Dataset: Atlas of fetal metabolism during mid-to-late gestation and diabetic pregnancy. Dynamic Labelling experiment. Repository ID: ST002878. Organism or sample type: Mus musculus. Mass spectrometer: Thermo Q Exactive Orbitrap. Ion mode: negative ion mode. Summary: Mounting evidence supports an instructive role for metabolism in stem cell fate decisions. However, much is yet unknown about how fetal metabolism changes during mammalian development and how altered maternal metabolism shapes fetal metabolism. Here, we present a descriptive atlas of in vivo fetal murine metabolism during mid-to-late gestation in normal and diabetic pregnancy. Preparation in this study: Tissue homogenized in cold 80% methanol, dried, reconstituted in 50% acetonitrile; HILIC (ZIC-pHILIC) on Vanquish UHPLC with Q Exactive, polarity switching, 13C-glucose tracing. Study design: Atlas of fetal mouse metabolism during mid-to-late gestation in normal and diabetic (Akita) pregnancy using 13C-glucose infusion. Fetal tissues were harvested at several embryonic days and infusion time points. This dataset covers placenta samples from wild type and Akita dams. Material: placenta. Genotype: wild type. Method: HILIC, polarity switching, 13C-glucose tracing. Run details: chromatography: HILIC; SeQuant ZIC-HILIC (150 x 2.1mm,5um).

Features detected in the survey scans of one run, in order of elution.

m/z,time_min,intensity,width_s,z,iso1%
166.060,3.76,3.1e4,13,-,-
253.085,3.76,2.6e4,119,-,-
96.987,3.76,2.1e4,49,-,-
133.064,3.76,1.3e4,53,-,-
180.959,3.76,1.1e4,23,-,-
375.999,3.81,9.8e4,16,-,-
173.983,3.81,8.9e4,16,-,-
159.076,3.81,8.7e4,16,-,-
192.065,3.81,4.9e4,13,-,-
481.963,3.81,4.4e4,10,-,-
209.089,3.81,3.1e4,96,-,-
224.012,3.81,2.4e4,60,-,-
106.979,3.81,2.2e4,20,-,-
72.008,3.81,2.0e4,16,-,-
187.024,3.81,1.9e4,13,-,-
276.017,3.81,1.7e4,16,-,-
182.922,3.81,1.7e4,40,-,-
279.948,3.81,1.7e4,13,-,-
153.000,3.81,1.6e4,16,-,-
265.119,3.81,1.5e4,16,-,-
305.215,3.81,1.2e4,26,-,-
211.133,3.81,1.2e4,30,-,-
215.102,3.81,1.2e4,13,-,-
180.065,3.81,1.1e4,13,-,-
306.057,3.87,5.9e4,13,-,-
119.946,3.87,3.3e4,13,-,-
213.976,3.87,2.3e4,13,-,-
415.182,3.87,1.4e4,16,-,-
316.175,3.87,1.3e4,27,-,-
354.858,3.87,1.2e4,20,-,-
218.102,3.92,5.5e4,30,-,-
164.057,3.92,5.0e4,23,-,-
322.113,3.92,4.9e4,33,-,-
110.035,3.92,2.8e4,46,-,-
166.047,3.92,2.1e4,20,-,-
185.092,3.92,1.6e4,33,-,-
239.064,3.92,1.6e4,20,-,-
329.976,3.92,1.2e4,33,-,-
219.024,3.92,1.0e4,13,-,-
125.899,3.92,9.7e3,23,-,-
265.043,3.97,9.5e4,23,-,-
173.008,3.97,6.4e4,14,-,-
296.099,3.97,4.5e4,37,-,-
176.055,3.97,3.9e4,27,-,-
305.036,3.97,3.8e4,23,-,-
152.034,3.97,2.9e4,181,-,-
196.072,3.97,2.7e4,26,-,-
166.045,3.97,2.7e4,43,-,-
200.055,3.97,2.6e4,23,-,-
201.112,3.97,2.5e4,33,-,-
371.007,3.97,2.1e4,17,-,-
199.071,3.97,1.2e4,20,-,-
130.930,3.97,1.1e4,27,-,-
190.071,3.97,1.0e4,20,-,-
94.976,3.97,9.3e3,36,-,-
155.008,4.03,1.3e5,20,-,-
195.043,4.03,6.1e4,20,-,-
189.087,4.03,5.7e4,23,-,-
110.023,4.03,3.2e4,40,-,-
174.040,4.03,1.5e4,17,-,-
413.166,4.03,1.2e4,14,-,-
260.128,4.03,1.2e4,46,-,-
229.934,4.03,1.1e4,17,-,-
245.077,4.09,1.1e5,23,1,11
150.016,4.09,9.2e4,30,-,-
198.112,4.09,8.6e4,30,-,-
253.049,4.09,3.5e4,20,-,-
135.065,4.09,2.3e4,17,-,-
267.059,4.09,2.2e4,20,-,-
153.029,4.09,1.3e4,17,-,-
197.004,4.15,9.0e4,20,-,-
404.130,4.15,8.0e4,17,-,-
302.969,4.15,5.2e4,17,-,-
262.977,4.15,4.9e4,17,-,-
144.029,4.15,4.5e4,24,-,-
236.997,4.15,4.1e4,17,-,-
136.027,4.15,3.8e4,20,-,-
91.039,4.15,3.6e4,20,-,-
206.005,4.15,3.0e4,17,-,-
82.028,4.15,2.7e4,33,-,-
368.940,4.15,2.7e4,17,-,-
140.985,4.15,2.7e4,63,-,-
281.054,4.15,2.6e4,20,-,-
134.022,4.15,2.5e4,17,-,-
135.035,4.15,2.4e4,13,-,-
447.208,4.15,2.4e4,40,-,-
390.114,4.15,2.4e4,14,-,-
92.024,4.15,2.2e4,24,-,-
209.053,4.15,2.1e4,20,-,-
139.050,4.15,2.1e4,23,-,-
192.989,4.15,1.8e4,13,-,-
254.963,4.15,1.8e4,13,-,-
135.024,4.15,1.7e4,13,-,-
346.056,4.15,1.6e4,14,-,-
324.074,4.15,1.6e4,13,-,-
411.126,4.15,1.3e4,27,-,-
244.043,4.15,1.1e4,14,-,-
94.982,4.15,9.3e3,23,-,-
313.137,4.20,1.0e5,13,-,-
168.026,4.20,8.7e4,20,-,-
343.111,4.20,6.0e4,14,-,-
218.019,4.20,5.5e4,20,-,-
126.018,4.20,4.5e4,24,-,-
190.008,4.20,2.9e4,30,-,-
137.023,4.20,2.9e4,23,-,-
208.019,4.20,2.9e4,20,-,-
295.973,4.20,2.9e4,23,-,-
245.038,4.20,2.7e4,23,-,-
255.981,4.20,2.6e4,43,-,-
182.012,4.20,2.5e4,13,-,-
220.016,4.20,2.1e4,14,-,-
214.971,4.20,1.9e4,13,-,-
361.945,4.20,1.9e4,20,-,-
148.951,4.20,1.7e4,136,-,-
401.937,4.20,1.6e4,20,-,-
273.991,4.20,1.5e4,13,-,-
210.043,4.20,1.3e4,20,-,-
78.965,4.20,9.3e3,46,-,-
190.050,4.26,1.7e5,17,-,-
187.071,4.26,1.3e5,30,-,-
144.044,4.26,9.6e4,17,-,-
207.076,4.26,5.9e4,17,-,-
188.045,4.26,5.3e4,20,-,-
104.034,4.26,3.8e4,23,-,-
253.118,4.26,3.1e4,20,-,-
84.044,4.26,3.0e4,27,-,-
186.112,4.26,2.6e4,133,-,-
219.097,4.26,2.5e4,30,-,-
176.070,4.26,2.3e4,20,-,-
130.078,4.26,2.2e4,32,-,-
386.181,4.26,2.0e4,139,-,-
183.101,4.26,1.4e4,52,-,-
279.232,4.26,1.0e4,49,-,-
74.023,4.31,1.3e5,27,-,-
283.163,4.31,7.6e4,16,-,-
122.974,4.31,7.1e4,33,-,-
158.081,4.31,5.9e4,35,-,-
170.078,4.31,5.4e4,16,-,-
225.054,4.31,4.2e4,23,-,-
176.001,4.31,3.5e4,13,-,-
134.893,4.31,3.2e4,73,-,-
229.047,4.31,2.9e4,16,-,-
166.059,4.31,2.7e4,37,-,-
417.178,4.31,2.7e4,23,-,-
183.065,4.31,2.6e4,38,-,-
418.182,4.31,2.0e4,55,-,-
214.069,4.31,1.5e4,13,-,-
250.056,4.31,1.4e4,26,-,-
269.102,4.31,1.4e4,93,-,-
185.056,4.31,1.2e4,30,-,-
125.059,4.31,1.2e4,49,-,-
136.890,4.31,1.1e4,40,-,-
377.141,4.31,1.1e4,46,-,-
120.995,4.31,1.0e4,49,-,-
130.081,4.37,1.3e5,35,-,-
130.082,4.37,1.1e5,13,-,-
161.044,4.37,7.3e4,23,-,-
113.023,4.37,6.8e4,23,-,-
301.119,4.37,6.5e4,10,-,-
130.079,4.37,4.5e4,29,-,-
366.103,4.37,4.5e4,33,-,-
226.082,4.37,3.6e4,23,-,-
130.094,4.37,2.5e4,35,-,-
174.016,4.37,2.4e4,16,-,-
404.166,4.37,2.1e4,41,-,-
159.028,4.37,1.8e4,23,-,-
122.031,4.37,1.1e4,49,-,-
185.021,4.42,1.1e5,23,-,-
203.066,4.42,1.0e5,23,-,-
204.969,4.42,6.1e4,20,-,-
143.034,4.42,5.8e4,50,-,-
246.980,4.42,5.0e4,16,-,-
288.991,4.42,4.6e4,16,-,-
182.056,4.42,3.7e4,25,-,-
310.973,4.42,3.2e4,13,-,-
117.054,4.42,3.0e4,68,-,-
221.066,4.42,2.3e4,23,-,-
221.154,4.42,1.9e4,149,-,-
208.985,4.42,1.8e4,30,-,-
255.109,4.42,1.6e4,26,-,-
132.866,4.42,1.4e4,49,-,-
163.111,4.42,1.2e4,20,-,-
242.102,4.42,1.1e4,20,-,-
281.111,4.42,9.9e3,20,-,-
205.008,4.47,1.1e5,19,-,-
188.035,4.47,9.3e4,19,-,-
103.013,4.47,7.1e4,19,-,-
230.057,4.47,6.8e4,16,-,-
270.101,4.47,5.4e4,25,-,-
342.122,4.47,4.5e4,13,-,-
137.034,4.47,4.2e4,113,-,-
213.030,4.47,3.3e4,16,-,-
123.005,4.47,3.0e4,16,-,-
155.106,4.47,2.2e4,154,-,-
186.998,4.47,2.2e4,13,-,-
250.066,4.47,2.1e4,13,-,-
182.987,4.47,2.0e4,46,-,-
148.049,4.47,1.8e4,49,-,-
227.016,4.47,1.7e4,16,-,-
104.994,4.47,1.6e4,13,-,-
99.018,4.47,1.5e4,49,-,-
256.093,4.47,1.4e4,23,-,-
126.055,4.47,1.1e4,46,-,-
150.038,4.53,1.7e5,19,-,-
319.076,4.53,1.6e5,16,-,-
142.995,4.53,1.5e5,25,-,-
224.089,4.53,1.1e5,25,-,-
294.992,4.53,1.1e5,16,-,-
100.039,4.53,9.8e4,19,-,-
183.026,4.53,9.3e4,22,-,-
286.090,4.53,9.1e4,25,-,-
180.032,4.53,4.7e4,29,-,-
180.099,4.53,4.6e4,25,-,-
141.015,4.53,3.5e4,25,-,-
393.083,4.53,3.3e4,13,-,-
293.996,4.53,2.6e4,13,-,-
308.071,4.53,2.4e4,16,-,-
329.047,4.53,2.4e4,13,-,-
185.006,4.53,1.8e4,16,-,-
97.028,4.53,1.5e4,39,-,-
171.040,4.53,1.3e4,35,-,-
155.045,4.58,1.1e5,31,-,-
322.059,4.58,6.0e4,16,-,-
492.169,4.58,3.9e4,16,-,-
265.122,4.58,3.0e4,13,-,-
148.036,4.58,3.0e4,13,-,-
340.130,4.58,2.7e4,16,-,-
478.160,4.58,2.6e4,15,-,-
350.108,4.58,2.5e4,26,-,-
158.045,4.58,1.3e4,16,-,-
259.129,4.63,1.6e5,37,1,10
157.024,4.63,1.5e5,19,-,-
158.117,4.63,1.5e5,25,-,-
116.065,4.63,7.7e4,15,-,-
470.187,4.63,7.1e4,19,-,-
348.090,4.63,6.6e4,25,-,-
267.058,4.63,6.1e4,24,-,-
584.302,4.63,6.0e4,15,-,-
307.104,4.63,5.8e4,19,-,-
293.114,4.63,5.6e4,28,-,-
281.088,4.63,5.2e4,22,-,-
225.098,4.63,4.9e4,19,-,-
220.118,4.63,3.8e4,28,-,-
267.061,4.63,3.5e4,18,-,-
196.056,4.63,2.5e4,30,-,-
351.055,4.63,2.5e4,15,-,-
121.050,4.63,2.2e4,80,-,-
230.102,4.63,2.0e4,26,-,-
199.133,4.63,1.7e4,139,-,-
349.076,4.63,1.5e4,12,-,-
139.037,4.63,1.3e4,22,-,-
136.941,4.63,1.3e4,107,-,-
187.084,4.68,1.2e5,36,-,-
268.070,4.68,9.3e4,22,-,-
304.103,4.68,5.5e4,12,-,-
178.053,4.68,3.9e4,31,-,-
242.043,4.68,3.1e4,15,-,-
699.326,4.68,2.9e4,15,-,-
173.081,4.68,2.9e4,77,-,-
582.247,4.68,2.9e4,15,-,-
173.025,4.68,2.7e4,18,-,-
217.015,4.68,2.4e4,15,-,-
199.037,4.68,2.3e4,19,-,-
240.142,4.68,1.9e4,106,-,-
99.019,4.68,1.7e4,96,-,-
169.086,4.68,1.6e4,149,-,-
239.059,4.68,1.6e4,139,-,-
291.199,4.68,1.6e4,110,-,-
384.151,4.74,1.4e5,18,-,-
419.062,4.74,8.9e4,21,-,-
615.344,4.74,8.6e4,15,1,34
381.187,4.74,6.8e4,15,-,-
498.265,4.74,6.7e4,15,-,-
406.197,4.74,5.8e4,15,-,-
141.065,4.74,5.7e4,15,-,-
849.501,4.74,5.3e4,12,-,-
732.423,4.74,5.1e4,15,-,-
192.032,4.74,4.7e4,28,-,-
302.186,4.74,4.6e4,15,-,-
267.085,4.74,4.3e4,19,-,-
128.070,4.74,4.2e4,36,-,-
437.073,4.74,4.1e4,57,-,-
414.169,4.74,4.1e4,18,-,-
966.580,4.74,3.8e4,12,-,-
200.103,4.74,3.3e4,12,-,-
160.948,4.74,3.2e4,33,-,-
342.142,4.74,3.2e4,12,-,-
182.048,4.74,3.1e4,18,-,-
316.065,4.74,3.0e4,15,-,-
156.066,4.74,3.0e4,30,-,-
243.113,4.74,2.8e4,12,-,-
455.083,4.74,2.7e4,64,-,-
186.055,4.74,2.6e4,15,-,-
418.066,4.74,2.6e4,18,-,-
283.132,4.74,2.3e4,21,-,-
285.085,4.74,2.3e4,12,-,-
165.076,4.74,2.3e4,18,-,-
157.076,4.74,2.3e4,12,-,-
170.094,4.74,2.2e4,24,-,-
227.092,4.74,2.2e4,47,-,-
266.089,4.74,2.1e4,18,-,-
785.447,4.74,2.0e4,18,-,-
501.230,4.74,2.0e4,12,-,-
212.058,4.74,1.9e4,18,-,-
169.104,4.74,1.8e4,18,-,-
219.076,4.74,1.8e4,12,-,-
279.098,4.74,1.7e4,21,-,-
244.118,4.74,1.7e4,21,-,-
143.045,4.74,1.7e4,21,-,-
208.097,4.74,1.5e4,136,-,-
243.086,4.74,1.4e4,60,-,-
125.096,4.74,1.3e4,106,-,-
242.175,4.74,1.3e4,46,-,-
136.990,4.74,1.3e4,80,-,-
167.964,4.74,1.2e4,24,-,-
160.060,4.79,1.4e5,24,-,-
880.544,4.79,1.3e5,18,1,43
763.465,4.79,1.2e5,18,1,41
529.307,4.79,1.1e5,18,-,-
142.065,4.79,1.1e5,15,-,-
434.210,4.79,1.1e5,21,1,18
646.386,4.79,9.3e4,18,1,30
295.150,4.79,8.9e4,18,-,-
159.091,4.79,8.6e4,15,-,-
847.447,4.79,8.4e4,21,1,34
198.991,4.79,8.0e4,21,-,-
317.132,4.79,8.0e4,24,-,-
116.074,4.79,7.9e4,24,-,-
86.023,4.79,7.9e4,24,-,-
613.289,4.79,7.2e4,21,1,26
203.071,4.79,7.0e4,12,-,-
140.070,4.79,7.0e4,56,-,-
81.044,4.79,6.9e4,21,-,-
134.081,4.79,6.9e4,21,-,-
125.034,4.79,5.7e4,21,-,-
325.113,4.79,5.4e4,21,-,-
144.044,4.79,5.0e4,33,-,-
117.067,4.79,5.0e4,24,-,-
156.062,4.79,4.9e4,24,-,-
204.079,4.79,4.8e4,15,-,-
265.056,4.79,4.8e4,21,-,-
262.054,4.79,4.7e4,18,-,-
443.123,4.79,4.7e4,30,-,-
964.526,4.79,4.5e4,18,1,36
114.935,4.79,4.5e4,126,-,-
496.211,4.79,3.8e4,18,-,-
241.038,4.79,3.8e4,15,-,-
154.061,4.79,3.5e4,27,-,-
181.036,4.79,3.4e4,15,-,-
192.102,4.79,3.4e4,27,-,-
184.108,4.79,3.0e4,30,-,-
200.053,4.79,3.0e4,18,-,-
752.350,4.79,2.9e4,21,-,-
220.146,4.79,2.9e4,158,-,-
162.076,4.79,2.5e4,21,-,-
211.108,4.79,2.4e4,27,-,-
84.008,4.79,2.4e4,43,-,-
190.071,4.79,2.3e4,21,-,-
109.941,4.79,2.1e4,142,-,-
158.060,4.79,2.0e4,15,-,-
150.022,4.79,1.9e4,12,-,-
138.969,4.79,1.9e4,21,-,-
176.092,4.79,1.7e4,15,-,-
184.060,4.79,1.7e4,53,-,-
262.144,4.79,1.6e4,73,-,-
185.044,4.79,1.6e4,86,-,-
111.055,4.79,1.5e4,15,-,-
242.114,4.79,1.4e4,12,-,-
96.983,4.79,1.3e4,113,-,-
224.082,4.79,1.3e4,83,-,-
216.098,4.84,1.7e5,21,-,-
253.018,4.84,1.5e5,15,-,-
730.368,4.84,8.3e4,24,1,27
103.039,4.84,6.5e4,30,-,-
551.289,4.84,6.0e4,21,-,-
157.097,4.84,5.8e4,24,-,-
997.622,4.84,4.5e4,18,1,45
187.096,4.84,4.5e4,46,-,-
124.006,4.84,4.4e4,24,-,-
267.033,4.84,4.4e4,27,-,-
168.040,4.84,4.3e4,15,-,-
189.076,4.84,3.9e4,30,-,-
245.113,4.84,3.6e4,24,-,-
668.367,4.84,3.6e4,21,-,-
166.046,4.84,3.3e4,33,-,-
127.013,4.84,2.8e4,12,-,-
201.076,4.84,2.6e4,73,-,-
174.076,4.84,2.5e4,18,-,-
211.082,4.84,2.2e4,18,-,-
213.076,4.84,2.1e4,148,-,-
207.049,4.84,2.1e4,21,-,-
188.092,4.84,2.1e4,53,-,-
236.104,4.84,2.1e4,96,-,-
195.050,4.84,2.0e4,40,-,-
202.082,4.84,1.9e4,51,-,-
986.507,4.84,1.8e4,18,-,-
215.091,4.84,1.8e4,80,-,-
155.070,4.84,1.8e4,142,-,-
221.081,4.84,1.5e4,136,-,-
412.229,4.84,1.5e4,12,-,-
